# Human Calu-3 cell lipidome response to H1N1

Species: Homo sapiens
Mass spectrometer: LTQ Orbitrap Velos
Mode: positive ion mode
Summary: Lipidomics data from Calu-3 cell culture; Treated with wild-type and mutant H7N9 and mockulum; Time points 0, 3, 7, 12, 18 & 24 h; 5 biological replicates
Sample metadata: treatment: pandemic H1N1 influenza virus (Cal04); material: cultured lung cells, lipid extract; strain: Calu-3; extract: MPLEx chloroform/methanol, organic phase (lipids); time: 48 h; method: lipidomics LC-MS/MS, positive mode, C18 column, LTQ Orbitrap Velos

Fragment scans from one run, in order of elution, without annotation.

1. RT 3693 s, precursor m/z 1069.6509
very strong (50-100%) at m/z 1013.689.
strong (15-50%) at m/z 1012.803.
medium (4-15%) at m/z 956.653 957.627.

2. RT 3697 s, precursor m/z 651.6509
very strong (50-100%) at m/z 297.266 311.291.
strong (15-50%) at m/z 633.677 634.713.
medium (4-15%) at m/z 284.200 325.400 342.352 356.204 369.348 384.419 455.434 605.512 607.837 616.060.

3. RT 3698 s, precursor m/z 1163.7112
very strong (50-100%) at m/z 677.606 837.458 987.571 992.837 1083.995 1104.042 1145.836.
strong (15-50%) at m/z 661.681 690.891 969.924 1088.983 1104.817 1115.494 1147.263.

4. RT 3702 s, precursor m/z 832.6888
very strong (50-100%) at m/z 184.124.
strong (15-50%) at m/z 359.393 490.423 744.355 745.710 772.718 776.712 777.485 815.241.
medium (4-15%) at m/z 189.044 482.290 773.718 789.570 801.862.

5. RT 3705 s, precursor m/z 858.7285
very strong (50-100%) at m/z 184.069 814.394 840.776.
strong (15-50%) at m/z 385.221 474.549 476.298 480.423 675.656 758.410 771.569 773.723 799.626 800.535 840.004.

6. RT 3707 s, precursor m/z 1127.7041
very strong (50-100%) at m/z 1109.859.
strong (15-50%) at m/z 661.424 765.617 768.511 771.866 773.673 838.664 862.693 871.220 1007.469 1018.571 1030.625 1051.954 1067.503.

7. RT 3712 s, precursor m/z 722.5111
very strong (50-100%) at m/z 184.021.
strong (15-50%) at m/z 185.026 705.601.
medium (4-15%) at m/z 185.967 704.647.
weak (0-4%) at m/z 579.473 663.467.

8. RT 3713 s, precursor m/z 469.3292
very strong (50-100%) at m/z 469.334.
medium (4-15%) at m/z 153.200 242.998 370.421 454.305.
weak (0-4%) at m/z 157.185 391.031.

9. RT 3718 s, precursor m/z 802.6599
very strong (50-100%) at m/z 183.968.
strong (15-50%) at m/z 185.035.
medium (4-15%) at m/z 186.019 759.561.
weak (0-4%) at m/z 462.325 725.508 784.789.

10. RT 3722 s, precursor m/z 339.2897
very strong (50-100%) at m/z 339.294.
strong (15-50%) at m/z 247.284 265.236.
medium (4-15%) at m/z 95.094 121.113 135.066 149.166.
weak (0-4%) at m/z 123.105 139.109 153.166 163.165 165.193 177.162 181.140.

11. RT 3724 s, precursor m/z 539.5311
very strong (50-100%) at m/z 282.344.
strong (15-50%) at m/z 156.155 225.249 226.050 227.202 239.029 264.171 283.304 455.464 511.850 522.616.
medium (4-15%) at m/z 281.308 397.338 439.328.

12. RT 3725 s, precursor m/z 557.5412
very strong (50-100%) at m/z 539.520.
strong (15-50%) at m/z 182.208 395.470 487.462 501.512 515.240 540.380 541.343 542.236 543.104.
medium (4-15%) at m/z 453.904 470.373 493.074 514.396.

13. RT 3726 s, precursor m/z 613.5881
very strong (50-100%) at m/z 613.579.
strong (15-50%) at m/z 358.153 555.488.
medium (4-15%) at m/z 265.247 281.315 353.415 355.079 356.096 357.156 371.353 375.295 395.263 525.368 580.258.

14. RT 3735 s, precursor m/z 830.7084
very strong (50-100%) at m/z 184.094 577.973 591.541 787.493.
strong (15-50%) at m/z 500.767 517.469 518.363 639.128 673.050 771.406 775.826 809.643 812.815 828.726.

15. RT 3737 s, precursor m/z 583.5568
very strong (50-100%) at m/z 583.558.
medium (4-15%) at m/z 197.178 246.083 263.151 307.201 329.132 362.389 370.283 403.433 419.918 527.280 565.413 566.674 567.370.

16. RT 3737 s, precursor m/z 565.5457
very strong (50-100%) at m/z 299.332 309.337 327.228 397.189 439.398 509.295 510.277 553.294 557.430.
strong (15-50%) at m/z 161.037 296.120 310.289 413.365 547.451.

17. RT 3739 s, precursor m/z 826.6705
very strong (50-100%) at m/z 183.987.
strong (15-50%) at m/z 646.787 767.621.
medium (4-15%) at m/z 185.020 250.168 600.626 634.635 644.678 645.817 648.725 664.826 685.728 711.588 809.881.

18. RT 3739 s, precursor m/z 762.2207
very strong (50-100%) at m/z 183.990 505.111 507.122.
strong (15-50%) at m/z 184.998 280.998 282.006 282.975 284.058 431.071 432.094 433.084 506.146.
medium (4-15%) at m/z 285.041 503.111.

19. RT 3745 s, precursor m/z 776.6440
very strong (50-100%) at m/z 183.983.
strong (15-50%) at m/z 185.026.
medium (4-15%) at m/z 186.018.
weak (0-4%) at m/z 591.679.

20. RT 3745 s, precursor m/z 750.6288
very strong (50-100%) at m/z 183.991.
strong (15-50%) at m/z 185.030.
medium (4-15%) at m/z 186.000 390.331.
weak (0-4%) at m/z 364.334 609.635 626.699 653.586 707.622 732.628.

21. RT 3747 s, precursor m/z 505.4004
very strong (50-100%) at m/z 283.140 407.211 418.131 435.205 446.113 463.257 477.414 497.297.
strong (15-50%) at m/z 163.091 179.191 279.231 467.463 490.113 491.208.

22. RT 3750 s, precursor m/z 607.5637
very strong (50-100%) at m/z 589.589 607.558.
strong (15-50%) at m/z 339.270 551.329.
medium (4-15%) at m/z 265.270 266.240 267.300 515.615.
weak (0-4%) at m/z 247.176 268.236 283.288 322.348 533.641 590.345.

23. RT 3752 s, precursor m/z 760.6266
very strong (50-100%) at m/z 619.662.
strong (15-50%) at m/z 184.005.
medium (4-15%) at m/z 281.038 283.039 364.269 365.278 392.276 393.294 421.336 431.077 503.141 504.140 505.141 742.748.

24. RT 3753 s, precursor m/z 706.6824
very strong (50-100%) at m/z 580.428 706.689.
strong (15-50%) at m/z 454.326 579.514 581.514.
medium (4-15%) at m/z 184.088 388.308 453.218 469.449 561.713 646.545 662.439 689.577 698.606.

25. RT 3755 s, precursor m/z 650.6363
very strong (50-100%) at m/z 650.644.
medium (4-15%) at m/z 99.083 160.931 183.125 184.072 196.783 264.268 265.273 266.291 282.319 284.294 470.503 631.884 632.630.

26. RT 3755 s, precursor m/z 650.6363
very strong (50-100%) at m/z 650.645.
strong (15-50%) at m/z 632.687.
medium (4-15%) at m/z 367.435 558.740 593.681 633.607 642.376.
weak (0-4%) at m/z 297.229 337.320 390.437 419.121 576.632 617.222 623.544.

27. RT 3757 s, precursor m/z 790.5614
very strong (50-100%) at m/z 350.319 666.870.
strong (15-50%) at m/z 184.080 438.402 509.443 526.668 593.633 605.909 649.946 683.656 731.616 751.286 772.347 779.457.

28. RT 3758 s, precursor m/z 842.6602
very strong (50-100%) at m/z 183.955.
strong (15-50%) at m/z 842.669.
medium (4-15%) at m/z 783.608.
weak (0-4%) at m/z 560.461.

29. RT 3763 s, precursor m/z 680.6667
very strong (50-100%) at m/z 662.738 663.696.
strong (15-50%) at m/z 624.425.
medium (4-15%) at m/z 320.712 381.353 396.403 493.534 538.513 621.404 622.580 637.267 645.388 650.268 672.115.

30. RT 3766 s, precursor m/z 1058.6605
very strong (50-100%) at m/z 749.597 751.594 1002.727 1022.856 1040.938.
strong (15-50%) at m/z 389.983 426.070 453.088 904.868 946.877 957.097 1020.660 1041.842 1044.389.
